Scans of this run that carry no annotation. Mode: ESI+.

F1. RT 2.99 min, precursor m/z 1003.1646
Peak m/z | rel_int %
--- | ---
688.085 | 14
687.082 | 40
534.066 | 9
533.058 | 19
526.029 | 6
525.032 | 24
389.017 | 6
379.033 | 11
374.994 | 7
374.010 | 7
373.005 | 47
372.011 | 15
371.005 | 100
369.011 | 14
361.975 | 6
352.994 | 14
292.972 | 6
268.975 | 6

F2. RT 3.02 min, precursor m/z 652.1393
Peak m/z | rel_int %
--- | ---
622.023 | 10
527.072 | 4
510.068 | 4
509.058 | 13
373.041 | 8
363.061 | 3
356.057 | 4
355.030 | 8
340.070 | 10
339.068 | 100
337.023 | 6
336.052 | 4
334.120 | 5
288.041 | 4
185.053 | 3
155.031 | 25
145.048 | 4
137.024 | 7

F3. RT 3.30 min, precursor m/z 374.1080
Peak m/z | rel_int %
--- | ---
211.055 | 4
199.078 | 10
198.075 | 99
180.066 | 13
164.046 | 4
163.037 | 6
154.999 | 4
147.074 | 4
141.017 | 20
126.041 | 4
125.042 | 10
124.039 | 100
113.022 | 14
107.029 | 5
106.029 | 12
101.022 | 4
99.004 | 3
95.015 | 7

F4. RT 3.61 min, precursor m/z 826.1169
Peak m/z | rel_int %
--- | ---
624.029 | 2
623.029 | 14
622.028 | 100
540.003 | 2
206.099 | 1
205.096 | 17
189.072 | 6
188.070 | 36
159.090 | 1
146.060 | 2
144.079 | 1

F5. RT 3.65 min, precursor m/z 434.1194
Peak m/z | rel_int %
--- | ---
308.090 | 12
291.061 | 7
245.058 | 11
234.061 | 11
233.057 | 54
188.066 | 7
187.051 | 20
179.046 | 74
170.026 | 8
163.025 | 6
162.020 | 96
144.009 | 27
142.030 | 14
130.047 | 11
128.040 | 8
127.037 | 100
116.015 | 22
76.020 | 6

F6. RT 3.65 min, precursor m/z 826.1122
Peak m/z | rel_int %
--- | ---
624.028 | 2
623.027 | 16
622.024 | 100
539.998 | 2
206.098 | 2
205.096 | 18
189.071 | 5
188.069 | 42
159.089 | 1
146.058 | 3

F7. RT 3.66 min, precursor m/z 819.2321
Peak m/z | rel_int %
--- | ---
611.095 | 1
463.100 | 3
462.100 | 2
410.185 | 2
408.786 | 1
279.075 | 1
207.096 | 2
206.097 | 11
205.095 | 100
189.072 | 7
188.068 | 85
170.052 | 2
159.091 | 2
146.059 | 5
144.079 | 3
136.040 | 2
112.048 | 1
84.043 | 1

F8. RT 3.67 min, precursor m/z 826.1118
Peak m/z | rel_int %
--- | ---
626.085 | 1
624.031 | 2
623.027 | 14
622.024 | 100
540.001 | 1
206.097 | 2
205.095 | 17
189.072 | 4
188.069 | 37
159.090 | 1
146.058 | 2

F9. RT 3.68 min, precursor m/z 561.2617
Peak m/z | rel_int %
--- | ---
357.174 | 23
339.168 | 7
212.111 | 5
211.106 | 12
206.097 | 4
205.094 | 20
199.107 | 5
189.073 | 19
188.068 | 100
184.114 | 5
183.112 | 49
148.078 | 6
147.075 | 93
146.058 | 12
131.047 | 6
130.048 | 57
102.053 | 5
101.070 | 11

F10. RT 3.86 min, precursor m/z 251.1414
Peak m/z | rel_int %
--- | ---
234.112 | 2
164.042 | 11
163.040 | 100
146.032 | 3
145.028 | 36
136.047 | 3
135.044 | 43
118.036 | 2
117.034 | 27
107.049 | 4
89.039 | 7

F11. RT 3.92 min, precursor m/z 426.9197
Peak m/z | rel_int %
--- | ---
350.733 | 21
342.216 | 21
315.209 | 17
268.187 | 13
249.060 | 15
231.027 | 17
221.099 | 15
181.067 | 15
178.058 | 31
177.055 | 100
171.148 | 19
166.060 | 20
163.036 | 22
155.094 | 14
145.028 | 28
129.102 | 56
110.071 | 71
84.082 | 29

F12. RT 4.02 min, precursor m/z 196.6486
Peak m/z | rel_int %
--- | ---
177.052 | 40
162.028 | 15
150.063 | 16
149.059 | 38
145.027 | 79
134.036 | 38
130.060 | 12
127.126 | 12
126.128 | 50
120.079 | 24
117.032 | 96
106.042 | 13
103.053 | 18
101.114 | 14
100.111 | 100
98.062 | 9
89.039 | 94
85.090 | 9

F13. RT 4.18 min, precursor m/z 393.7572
Peak m/z | rel_int %
--- | ---
391.155 | 20
286.151 | 21
234.990 | 23
211.119 | 17
197.162 | 23
188.078 | 17
163.038 | 45
160.082 | 19
154.059 | 23
153.054 | 85
147.114 | 19
136.074 | 27
130.084 | 26
129.101 | 100
123.049 | 19
120.082 | 22
110.070 | 60
84.084 | 23

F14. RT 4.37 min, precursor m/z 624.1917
Peak m/z | rel_int %
--- | ---
622.028 | 100
558.015 | 6
541.004 | 2
540.006 | 16
477.989 | 6
475.993 | 3
455.985 | 3
415.973 | 2
413.978 | 2
395.962 | 1
393.970 | 3
353.958 | 2
351.961 | 1
331.953 | 2
291.936 | 1
269.934 | 1
177.054 | 8
145.027 | 2

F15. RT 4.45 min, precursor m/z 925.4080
Peak m/z | rel_int %
--- | ---
785.859 | 13
655.315 | 15
523.259 | 34
522.252 | 100
507.816 | 18
505.226 | 13
429.149 | 13
405.236 | 16
405.174 | 33
277.136 | 16
276.133 | 93
259.106 | 16
248.138 | 22
247.126 | 13
229.117 | 23
165.100 | 20
129.101 | 19
120.079 | 46

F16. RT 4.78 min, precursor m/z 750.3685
Peak m/z | rel_int %
--- | ---
750.371 | 48
748.440 | 26
747.444 | 41
631.302 | 32
613.294 | 25
532.242 | 38
514.233 | 25
456.245 | 29
417.176 | 30
401.203 | 53
383.191 | 24
373.204 | 26
318.109 | 53
300.149 | 24
272.157 | 42
215.138 | 68
187.143 | 100
187.071 | 38

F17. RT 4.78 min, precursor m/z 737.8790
Peak m/z | rel_int %
--- | ---
737.878 | 38
729.377 | 5
664.842 | 8
664.350 | 4
609.828 | 7
535.799 | 5
457.275 | 5
415.187 | 6
346.176 | 5
344.192 | 5
245.128 | 10
231.114 | 18
230.113 | 100
217.132 | 16
213.085 | 12
133.062 | 9
129.102 | 8
120.080 | 10

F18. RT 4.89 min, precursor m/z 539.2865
Peak m/z | rel_int %
--- | ---
487.335 | 13
450.281 | 24
328.150 | 15
322.185 | 18
265.118 | 15
237.123 | 21
227.102 | 19
216.133 | 15
199.109 | 23
197.129 | 26
189.123 | 16
175.117 | 19
169.134 | 35
157.132 | 15
137.078 | 19
136.075 | 100
129.101 | 64
84.080 | 26

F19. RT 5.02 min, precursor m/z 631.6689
Peak m/z | rel_int %
--- | ---
590.322 | 26
570.320 | 39
491.253 | 34
431.193 | 25
326.167 | 36
293.185 | 26
284.122 | 29
276.167 | 42
228.130 | 24
207.110 | 54
200.137 | 27
187.106 | 58
185.164 | 44
183.147 | 43
147.075 | 47
130.048 | 41
129.100 | 100
120.079 | 58

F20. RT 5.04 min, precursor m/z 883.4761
Peak m/z | rel_int %
--- | ---
883.476 | 100
625.291 | 4
624.289 | 14
596.295 | 1
512.209 | 3
511.207 | 12
487.316 | 3
483.212 | 2
466.185 | 1
397.166 | 4
373.275 | 3
302.112 | 1
301.110 | 7
283.100 | 3
260.193 | 4
244.089 | 1
187.069 | 5
147.110 | 1

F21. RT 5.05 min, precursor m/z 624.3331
Peak m/z | rel_int %
--- | ---
622.020 | 100
559.009 | 2
558.011 | 5
540.998 | 3
539.998 | 14
477.984 | 7
475.985 | 4
457.978 | 2
455.978 | 3
415.967 | 2
413.971 | 2
393.965 | 3
353.951 | 2
351.955 | 2
331.948 | 2
292.917 | 1
136.073 | 3
129.100 | 2

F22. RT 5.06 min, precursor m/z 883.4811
Peak m/z | rel_int %
--- | ---
883.482 | 100
625.299 | 8
624.295 | 21
512.212 | 7
511.211 | 22
493.200 | 4
487.322 | 5
414.193 | 3
397.170 | 7
373.278 | 6
301.111 | 14
283.102 | 7
271.059 | 3
260.195 | 7
244.091 | 3
187.070 | 12
147.111 | 5
129.101 | 3

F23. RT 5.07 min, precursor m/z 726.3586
Peak m/z | rel_int %
--- | ---
590.321 | 33
570.321 | 84
508.759 | 31
485.235 | 38
448.745 | 32
317.145 | 33
299.131 | 41
277.115 | 47
249.124 | 56
243.133 | 32
231.112 | 35
197.128 | 47
186.087 | 60
185.164 | 57
159.083 | 41
147.076 | 68
129.101 | 100
120.079 | 77

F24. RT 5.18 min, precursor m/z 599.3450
Peak m/z | rel_int %
--- | ---
585.299 | 10
412.291 | 8
400.184 | 7
384.294 | 7
372.186 | 10
287.096 | 19
257.162 | 6
241.190 | 5
230.076 | 7
201.121 | 10
188.109 | 13
187.107 | 100
174.129 | 7
173.128 | 54
147.075 | 5
129.101 | 21
86.097 | 9
84.082 | 8

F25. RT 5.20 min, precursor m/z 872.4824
Peak m/z | rel_int %
--- | ---
872.482 | 100
870.504 | 10
869.506 | 19
868.496 | 14
799.948 | 14
799.444 | 8
785.458 | 11
750.420 | 11
749.904 | 10
649.370 | 9
570.327 | 15
456.279 | 10
358.170 | 12
326.166 | 14
246.143 | 20
185.163 | 27
147.075 | 12
129.101 | 49

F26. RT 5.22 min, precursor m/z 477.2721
Peak m/z | rel_int %
--- | ---
263.137 | 5
246.185 | 5
245.186 | 25
233.095 | 30
217.133 | 19
207.105 | 7
206.102 | 9
205.099 | 93
172.114 | 9
158.099 | 8
157.096 | 100
136.073 | 13
129.101 | 11
120.080 | 11
113.073 | 6
104.054 | 5
101.070 | 10
86.096 | 14

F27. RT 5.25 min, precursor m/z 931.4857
Peak m/z | rel_int %
--- | ---
931.484 | 100
928.981 | 11
822.422 | 12
821.919 | 12
617.328 | 14
616.325 | 34
562.246 | 8
398.199 | 10
380.191 | 9
299.135 | 13
281.125 | 11
245.124 | 14
219.133 | 11
217.133 | 15
212.103 | 16
199.105 | 8
171.111 | 7
120.078 | 11

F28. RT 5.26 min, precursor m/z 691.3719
Peak m/z | rel_int %
--- | ---
691.380 | 25
560.264 | 31
542.257 | 41
443.194 | 80
425.182 | 65
342.149 | 25
330.165 | 29
282.181 | 34
261.089 | 100
233.094 | 80
231.170 | 29
227.102 | 23
201.121 | 77
199.105 | 26
183.110 | 30
173.127 | 54
136.074 | 45
129.101 | 71

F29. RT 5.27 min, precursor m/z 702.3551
Peak m/z | rel_int %
--- | ---
588.321 | 28
587.822 | 39
502.291 | 30
344.155 | 22
327.168 | 26
327.125 | 55
326.166 | 100
246.142 | 22
230.075 | 94
215.135 | 21
213.049 | 21
211.139 | 52
202.079 | 24
185.053 | 24
183.146 | 62
147.074 | 45
130.047 | 24
129.100 | 69

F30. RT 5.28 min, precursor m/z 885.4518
Peak m/z | rel_int %
--- | ---
885.450 | 100
883.485 | 17
882.475 | 25
829.412 | 14
762.896 | 13
762.401 | 13
585.279 | 21
561.276 | 13
555.239 | 13
472.201 | 21
454.189 | 17
425.236 | 13
371.152 | 16
300.112 | 22
287.166 | 14
211.141 | 20
183.147 | 17
129.100 | 25

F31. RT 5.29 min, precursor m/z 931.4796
Peak m/z | rel_int %
--- | ---
931.478 | 100
928.453 | 11
822.418 | 14
691.947 | 10
625.322 | 17
617.325 | 18
616.325 | 41
485.231 | 13
415.193 | 12
317.061 | 17
299.127 | 11
281.118 | 11
245.122 | 15
219.132 | 14
217.130 | 14
212.101 | 13
186.120 | 10
120.077 | 11

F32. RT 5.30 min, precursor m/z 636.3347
Peak m/z | rel_int %
--- | ---
590.321 | 18
491.255 | 17
396.726 | 31
396.225 | 100
326.167 | 18
323.087 | 25
298.208 | 18
228.132 | 18
187.106 | 22
185.125 | 58
183.147 | 19
175.115 | 16
169.132 | 18
157.130 | 31
147.072 | 31
130.048 | 18
129.100 | 73
86.094 | 16

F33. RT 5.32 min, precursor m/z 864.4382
Peak m/z | rel_int %
--- | ---
864.437 | 100
861.394 | 18
855.924 | 25
805.410 | 17
587.337 | 18
570.284 | 22
457.200 | 27
437.268 | 27
433.181 | 17
343.157 | 26
329.139 | 25
249.104 | 19
246.142 | 25
201.121 | 28
186.083 | 22
173.093 | 23
136.074 | 19
129.100 | 22

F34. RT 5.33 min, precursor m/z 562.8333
Peak m/z | rel_int %
--- | ---
440.210 | 16
357.184 | 33
340.160 | 18
326.168 | 35
325.183 | 23
243.142 | 50
231.168 | 21
226.116 | 42
213.157 | 37
209.090 | 26
208.106 | 16
187.106 | 39
186.165 | 16
185.163 | 100
183.148 | 21
132.100 | 24
129.101 | 28
86.096 | 19

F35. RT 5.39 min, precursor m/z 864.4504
Peak m/z | rel_int %
--- | ---
864.456 | 24
862.453 | 14
861.441 | 13
860.436 | 17
799.396 | 17
758.376 | 22
702.836 | 15
702.335 | 25
701.831 | 48
556.312 | 22
337.104 | 13
326.242 | 18
326.170 | 20
227.101 | 36
213.159 | 100
185.164 | 56
136.077 | 15
129.100 | 12

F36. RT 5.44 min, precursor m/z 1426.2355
Peak m/z | rel_int %
--- | ---
1426.237 | 100
1420.217 | 11
1401.571 | 13
1069.937 | 12
564.215 | 17
563.214 | 67
448.191 | 15
420.197 | 11
377.151 | 29
366.138 | 12
349.155 | 31
324.128 | 12
204.084 | 15
168.064 | 13
145.046 | 14
138.050 | 13
129.060 | 11
110.069 | 17

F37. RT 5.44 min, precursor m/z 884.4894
Peak m/z | rel_int %
--- | ---
884.487 | 61
882.602 | 2
882.473 | 100
881.956 | 1
881.462 | 2
871.509 | 1
870.511 | 9
852.498 | 3
724.445 | 2
552.827 | 1
453.172 | 3
416.348 | 1
398.336 | 5
380.328 | 2
129.101 | 1
129.052 | 3
126.128 | 1
116.105 | 1

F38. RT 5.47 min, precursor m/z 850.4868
Peak m/z | rel_int %
--- | ---
850.485 | 100
596.340 | 3
517.207 | 3
436.176 | 3
249.104 | 6
226.150 | 5
221.101 | 5
202.085 | 3
195.114 | 3
187.105 | 3
175.113 | 3
169.095 | 3
168.067 | 3
136.076 | 3
131.091 | 3
130.060 | 3
129.098 | 5
110.070 | 3

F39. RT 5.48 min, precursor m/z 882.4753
Peak m/z | rel_int %
--- | ---
882.477 | 100
880.462 | 13
879.445 | 16
878.453 | 11
866.472 | 7
830.725 | 7
826.947 | 6
809.411 | 7
553.830 | 7
553.326 | 8
552.824 | 7
429.289 | 11
203.064 | 8
173.124 | 6
136.071 | 10
132.079 | 6
129.099 | 10
85.029 | 7

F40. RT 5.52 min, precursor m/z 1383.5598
Peak m/z | rel_int %
--- | ---
1383.557 | 100
1377.586 | 29
1358.900 | 18
1358.536 | 16
1325.546 | 16
1321.575 | 17
1244.127 | 15
437.161 | 17
436.163 | 22
435.163 | 63
429.307 | 15
320.132 | 22
250.103 | 21
249.098 | 45
221.100 | 37
194.195 | 19
175.102 | 17
127.037 | 16

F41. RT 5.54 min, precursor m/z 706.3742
Peak m/z | rel_int %
--- | ---
706.375 | 22
704.438 | 22
694.346 | 19
693.851 | 24
693.350 | 56
692.852 | 100
678.852 | 16
635.826 | 25
486.252 | 30
412.289 | 19
226.117 | 17
213.157 | 17
205.117 | 19
201.121 | 20
187.109 | 25
136.072 | 20
120.079 | 45
86.095 | 17

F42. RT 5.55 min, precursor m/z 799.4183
Peak m/z | rel_int %
--- | ---
799.422 | 18
669.328 | 11
668.323 | 33
569.255 | 25
557.337 | 17
556.332 | 41
551.247 | 11
534.221 | 15
426.238 | 25
425.237 | 27
341.145 | 20
327.172 | 20
326.170 | 100
324.128 | 12
244.092 | 30
211.142 | 13
183.148 | 25
110.070 | 11

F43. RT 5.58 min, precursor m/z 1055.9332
Peak m/z | rel_int %
--- | ---
1055.932 | 98
1050.967 | 29
564.229 | 40
563.220 | 98
448.190 | 60
378.199 | 36
377.153 | 56
324.125 | 32
226.119 | 28
204.086 | 40
195.087 | 28
159.091 | 78
138.052 | 30
136.075 | 58
130.066 | 36
129.065 | 39
118.082 | 29
110.072 | 100

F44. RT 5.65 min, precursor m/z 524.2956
Peak m/z | rel_int %
--- | ---
453.745 | 4
400.402 | 2
400.346 | 6
399.344 | 38
398.340 | 100
147.065 | 3
145.049 | 5
129.104 | 4
129.054 | 4
128.044 | 2
127.039 | 5
120.079 | 2
111.044 | 2
109.030 | 2
104.052 | 2
99.041 | 2
97.027 | 3
85.029 | 6

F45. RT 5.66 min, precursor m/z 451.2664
Peak m/z | rel_int %
--- | ---
416.342 | 5
415.340 | 40
414.335 | 100
397.326 | 3
396.323 | 12
271.203 | 7
254.196 | 4
253.195 | 16
175.110 | 3
159.115 | 5
157.101 | 4
147.116 | 5
147.067 | 3
129.054 | 8
127.038 | 5
126.125 | 4
97.029 | 3
85.028 | 4

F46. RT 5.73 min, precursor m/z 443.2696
Peak m/z | rel_int %
--- | ---
400.347 | 4
399.345 | 24
398.342 | 100
147.065 | 1
129.054 | 3
85.029 | 2

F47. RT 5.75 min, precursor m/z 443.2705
Peak m/z | rel_int %
--- | ---
400.347 | 5
399.345 | 27
398.342 | 100
147.064 | 1
129.055 | 4
98.096 | 1
85.028 | 3

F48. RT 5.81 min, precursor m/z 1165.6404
Peak m/z | rel_int %
--- | ---
855.521 | 5
854.513 | 16
853.511 | 60
852.734 | 1
852.509 | 100
849.620 | 1
325.115 | 1
317.214 | 1
145.051 | 1

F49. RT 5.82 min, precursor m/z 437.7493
Peak m/z | rel_int %
--- | ---
437.747 | 5
400.346 | 8
399.343 | 32
398.340 | 100
260.245 | 1
239.092 | 2
193.088 | 1
153.054 | 2
147.066 | 2
129.052 | 7
126.128 | 1
113.060 | 2
111.043 | 4
101.059 | 1
99.098 | 1
98.097 | 6
97.028 | 2
85.029 | 5

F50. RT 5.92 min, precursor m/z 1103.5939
Peak m/z | rel_int %
--- | ---
1103.593 | 100
1095.960 | 6
1094.099 | 8
1016.985 | 6
939.645 | 7
866.471 | 7
732.380 | 7
708.375 | 6
632.288 | 6
588.756 | 6
383.319 | 6
242.111 | 6
218.154 | 6
168.066 | 7
147.076 | 6
138.048 | 7
116.069 | 11
85.097 | 7

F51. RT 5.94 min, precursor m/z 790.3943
Peak m/z | rel_int %
--- | ---
790.393 | 25
659.831 | 20
644.309 | 24
602.285 | 23
568.232 | 23
509.272 | 42
344.199 | 32
315.177 | 20
245.127 | 100
218.136 | 20
217.135 | 85
215.139 | 19
201.120 | 22
173.126 | 48
129.100 | 21
121.086 | 26
120.080 | 21
110.070 | 26

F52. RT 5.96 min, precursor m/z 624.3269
Peak m/z | rel_int %
--- | ---
622.029 | 100
558.017 | 5
540.006 | 16
491.264 | 5
477.988 | 7
475.995 | 4
463.269 | 3
415.970 | 3
344.196 | 7
247.142 | 3
245.128 | 11
219.150 | 4
218.148 | 6
217.133 | 7
201.123 | 5
173.128 | 14
129.101 | 13
120.081 | 6

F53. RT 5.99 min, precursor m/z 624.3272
Peak m/z | rel_int %
--- | ---
622.028 | 100
558.015 | 7
541.007 | 2
540.005 | 14
477.990 | 6
475.993 | 3
455.987 | 3
393.969 | 4
351.961 | 3
344.196 | 6
247.142 | 3
245.128 | 7
218.148 | 4
217.133 | 7
201.122 | 3
173.128 | 14
129.101 | 7
120.081 | 4

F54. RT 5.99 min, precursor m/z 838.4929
Peak m/z | rel_int %
--- | ---
838.493 | 100
836.480 | 1
747.514 | 1
739.887 | 1
728.135 | 1
675.351 | 1
509.299 | 2
342.166 | 1
300.069 | 1
256.090 | 2
217.132 | 2
186.099 | 2
170.035 | 1
165.088 | 1
150.091 | 2
136.075 | 1
91.053 | 1
87.099 | 1

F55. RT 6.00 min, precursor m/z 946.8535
Peak m/z | rel_int %
--- | ---
946.851 | 100
836.965 | 11
836.466 | 15
835.960 | 9
826.948 | 8
785.439 | 8
750.422 | 14
749.927 | 10
586.870 | 8
586.361 | 9
425.237 | 9
300.120 | 8
201.129 | 8
197.128 | 17
187.104 | 11
169.132 | 16
136.073 | 13
129.101 | 23

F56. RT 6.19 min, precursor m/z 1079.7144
Peak m/z | rel_int %
--- | ---
1079.714 | 66
1075.511 | 14
1075.220 | 14
1073.217 | 17
1069.248 | 14
814.957 | 15
245.127 | 15
217.132 | 22
215.140 | 15
204.081 | 18
197.127 | 14
187.143 | 24
159.078 | 20
157.096 | 15
143.116 | 14
138.056 | 14
129.102 | 16
116.070 | 100

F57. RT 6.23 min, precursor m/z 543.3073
Peak m/z | rel_int %
--- | ---
397.240 | 16
357.186 | 19
326.171 | 24
325.191 | 16
261.163 | 14
243.147 | 22
229.119 | 37
226.117 | 14
213.160 | 18
211.141 | 15
187.107 | 33
185.164 | 50
183.111 | 45
136.074 | 28
129.103 | 28
121.084 | 19
120.080 | 100
86.098 | 33

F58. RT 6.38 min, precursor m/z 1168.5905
Peak m/z | rel_int %
--- | ---
1168.603 | 46
1113.669 | 59
1112.669 | 40
1000.577 | 50
999.584 | 80
901.514 | 59
900.514 | 84
772.451 | 44
674.386 | 40
673.390 | 90
542.256 | 33
487.323 | 49
443.186 | 33
260.196 | 57
258.104 | 30
228.134 | 100
211.104 | 37
147.115 | 49

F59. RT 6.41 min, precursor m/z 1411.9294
Peak m/z | rel_int %
--- | ---
1411.924 | 100
1407.264 | 15
1406.932 | 13
1406.618 | 20
1406.240 | 24
1405.934 | 20
1405.590 | 13
1399.929 | 12
1374.263 | 16
1373.918 | 14
1373.596 | 17
1373.553 | 19
360.191 | 22
263.137 | 15
245.128 | 21
217.131 | 21
187.144 | 14
116.072 | 33

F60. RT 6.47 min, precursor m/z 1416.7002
Peak m/z | rel_int %
--- | ---
1416.704 | 87
1413.494 | 23
1412.935 | 24
1412.682 | 28
1412.576 | 38
1412.266 | 100
1411.931 | 38
1411.569 | 22
1411.253 | 23
1407.696 | 23
895.444 | 22
782.370 | 33
764.365 | 22
683.310 | 53
326.166 | 23
187.149 | 21
143.119 | 23
116.070 | 44

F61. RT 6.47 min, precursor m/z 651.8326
Peak m/z | rel_int %
--- | ---
569.264 | 27
425.238 | 56
357.173 | 25
327.172 | 24
326.170 | 80
276.129 | 21
258.112 | 20
254.186 | 20
244.090 | 33
229.118 | 65
226.079 | 37
199.069 | 21
183.113 | 39
150.054 | 18
136.077 | 19
120.079 | 100
118.087 | 32
110.069 | 24

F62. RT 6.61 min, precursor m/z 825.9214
Peak m/z | rel_int %
--- | ---
570.285 | 35
522.255 | 25
405.175 | 28
375.187 | 31
358.137 | 29
357.177 | 41
327.201 | 35
326.170 | 35
276.134 | 61
258.108 | 44
247.130 | 28
244.092 | 45
229.118 | 100
213.158 | 32
185.164 | 54
183.112 | 34
165.100 | 23
120.080 | 66

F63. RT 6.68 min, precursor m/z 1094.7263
Peak m/z | rel_int %
--- | ---
1094.733 | 19
1066.207 | 11
1059.917 | 12
272.157 | 13
237.129 | 18
230.160 | 13
229.154 | 56
187.144 | 20
186.080 | 9
171.113 | 9
143.117 | 14
136.075 | 26
129.099 | 12
120.083 | 19
117.072 | 11
116.069 | 100
113.072 | 11
86.097 | 26

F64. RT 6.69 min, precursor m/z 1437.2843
Peak m/z | rel_int %
--- | ---
1437.299 | 77
1430.767 | 29
1399.966 | 24
1399.264 | 28
1398.934 | 51
1398.637 | 36
1398.569 | 48
1398.261 | 27
1397.942 | 33
1393.614 | 30
1279.576 | 23
254.152 | 24
237.120 | 24
229.154 | 100
202.085 | 28
187.148 | 43
120.080 | 34
116.070 | 94

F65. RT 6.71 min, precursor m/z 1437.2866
Peak m/z | rel_int %
--- | ---
1437.299 | 100
1431.635 | 20
1428.312 | 14
1421.005 | 18
1399.258 | 16
1398.926 | 16
1398.607 | 18
1398.243 | 25
1392.236 | 17
1361.928 | 14
1361.589 | 16
1361.255 | 21
237.124 | 22
229.152 | 27
189.084 | 19
187.145 | 27
136.077 | 33
116.071 | 68

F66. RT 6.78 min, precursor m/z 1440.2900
Peak m/z | rel_int %
--- | ---
1440.283 | 100
1438.606 | 25
1438.293 | 37
1437.957 | 56
1437.627 | 48
1437.284 | 42
1436.960 | 34
1436.644 | 57
1399.610 | 25
1398.953 | 27
1397.266 | 25
1397.120 | 29
230.156 | 38
229.154 | 56
187.142 | 27
171.112 | 25
116.070 | 48
86.096 | 31

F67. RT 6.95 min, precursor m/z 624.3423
Peak m/z | rel_int %
--- | ---
622.029 | 100
558.015 | 8
541.008 | 3
540.007 | 16
478.991 | 1
477.988 | 7
475.995 | 4
457.978 | 1
455.989 | 5
415.971 | 4
413.978 | 3
393.971 | 4
373.967 | 1
351.961 | 2
331.954 | 3
311.945 | 1
291.937 | 1
290.924 | 1

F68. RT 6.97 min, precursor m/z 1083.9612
Peak m/z | rel_int %
--- | ---
1081.988 | 14
1081.458 | 14
1081.214 | 14
1080.981 | 14
1080.717 | 38
1080.471 | 18
1080.245 | 24
1011.200 | 13
237.119 | 22
229.152 | 37
187.144 | 26
187.090 | 13
177.101 | 14
136.075 | 24
129.100 | 15
120.079 | 15
116.069 | 100
86.097 | 13

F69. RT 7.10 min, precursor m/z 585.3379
Peak m/z | rel_int %
--- | ---
585.335 | 20
409.164 | 5
371.215 | 12
325.221 | 6
242.139 | 6
217.123 | 16
216.122 | 100
207.119 | 6
205.112 | 5
202.102 | 12
198.108 | 5
176.091 | 5
173.142 | 5
159.065 | 14
152.077 | 4
123.117 | 21
115.039 | 4
102.091 | 6

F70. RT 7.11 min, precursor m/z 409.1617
Peak m/z | rel_int %
--- | ---
409.161 | 100
330.812 | 11
328.894 | 12
314.156 | 12
313.124 | 10
307.143 | 10
306.861 | 10
285.209 | 10
260.908 | 11
231.073 | 13
211.159 | 11
201.125 | 10
196.031 | 11
148.087 | 12
132.084 | 10
112.088 | 14
104.059 | 19
84.082 | 12

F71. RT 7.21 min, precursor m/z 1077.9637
Peak m/z | rel_int %
--- | ---
1077.961 | 21
1073.747 | 9
393.190 | 10
251.097 | 9
237.125 | 14
229.156 | 27
216.103 | 8
206.101 | 10
205.098 | 16
187.141 | 20
143.117 | 13
137.084 | 8
136.073 | 25
120.081 | 22
117.074 | 22
116.069 | 100
101.072 | 8
86.094 | 10

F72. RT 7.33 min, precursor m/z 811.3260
Peak m/z | rel_int %
--- | ---
747.229 | 2
691.413 | 3
427.139 | 10
426.144 | 22
425.146 | 74
412.165 | 2
411.167 | 6
410.166 | 24
409.161 | 100
408.866 | 2
324.128 | 2
237.120 | 3
208.124 | 3
138.053 | 2
129.099 | 3
120.034 | 3
119.048 | 5
86.099 | 3

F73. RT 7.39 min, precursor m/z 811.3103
Peak m/z | rel_int %
--- | ---
492.419 | 4
433.113 | 3
427.136 | 15
426.140 | 27
426.091 | 3
425.135 | 100
410.164 | 4
409.162 | 10
375.184 | 4
324.131 | 3
205.101 | 3
201.128 | 4
136.074 | 4
130.081 | 4
120.084 | 4
104.052 | 6
97.041 | 4
84.081 | 4

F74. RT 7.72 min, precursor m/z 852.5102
Peak m/z | rel_int %
--- | ---
852.514 | 100
849.461 | 14
843.537 | 17
831.803 | 16
828.326 | 15
827.302 | 16
818.353 | 16
723.094 | 14
705.927 | 15
664.086 | 15
622.753 | 13
252.153 | 14
240.153 | 15
185.089 | 15
139.085 | 16
136.077 | 20
120.084 | 21
86.094 | 16

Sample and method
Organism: Solanum tuberosum
Acquired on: maXis Impact
Method: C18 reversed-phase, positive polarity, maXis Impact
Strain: Atlantic
Material: potato tuber
Treatment: Steamed
Flesh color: White
Project: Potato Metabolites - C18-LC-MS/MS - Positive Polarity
